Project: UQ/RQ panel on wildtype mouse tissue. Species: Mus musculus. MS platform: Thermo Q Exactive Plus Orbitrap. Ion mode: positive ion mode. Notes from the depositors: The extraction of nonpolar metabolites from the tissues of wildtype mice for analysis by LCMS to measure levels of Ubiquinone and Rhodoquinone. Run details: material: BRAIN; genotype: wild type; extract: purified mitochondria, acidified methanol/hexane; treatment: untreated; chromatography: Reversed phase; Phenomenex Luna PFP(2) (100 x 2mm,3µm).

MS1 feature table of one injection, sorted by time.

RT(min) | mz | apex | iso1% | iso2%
2.14 | 826.563 | 3.5e4 | - | -
2.15 | 898.735 | 3.5e4 | - | -
2.15 | 872.713 | 2.5e4 | - | -
2.15 | 828.538 | 3.6e4 | - | -
2.15 | 858.504 | 3.3e4 | - | -
2.15 | 952.766 | 2.4e4 | 46 | -
2.16 | 804.563 | 3.3e4 | - | -
2.16 | 685.387 | 2.4e4 | - | -
2.16 | 842.598 | 2.9e4 | 48 | -
2.16 | 924.741 | 2.9e4 | 47 | -
2.17 | 783.573 | 9.0e4 | - | -
2.17 | 742.570 | 3.9e4 | - | -
2.17 | 875.740 | 3.7e4 | - | -
2.17 | 781.569 | 3.2e4 | - | -
2.17 | 715.502 | 2.3e4 | - | -
2.17 | 837.667 | 5.9e4 | 40 | -
2.17 | 856.593 | 5.8e4 | 56 | -
2.17 | 922.725 | 4.0e4 | 63 | -
2.17 | 862.626 | 2.7e4 | - | -
2.17 | 832.589 | 7.9e4 | 47 | -
2.17 | 822.641 | 2.9e4 | 52 | -
2.17 | 852.518 | 2.4e4 | - | -
2.18 | 830.556 | 5.7e4 | - | -
2.18 | 852.531 | 2.9e4 | - | -
2.18 | 822.621 | 2.6e4 | - | -
2.18 | 796.589 | 4.0e4 | - | -
2.18 | 774.589 | 3.6e4 | - | -
2.18 | 841.564 | 3.6e4 | - | -
2.18 | 859.528 | 4.5e4 | - | -
2.20 | 828.537 | 2.7e4 | - | -
2.20 | 796.585 | 3.6e4 | - | -
2.20 | 927.532 | 2.6e4 | - | -
2.21 | 828.552 | 2.8e4 | - | -
2.21 | 724.525 | 2.5e4 | - | -
2.22 | 771.570 | 5.6e4 | - | -
2.23 | 931.598 | 3.0e4 | - | -
2.23 | 901.555 | 3.0e4 | - | -
2.23 | 834.262 | 2.8e4 | - | -
2.23 | 852.521 | 2.4e4 | - | -
2.23 | 775.559 | 2.3e4 | - | -
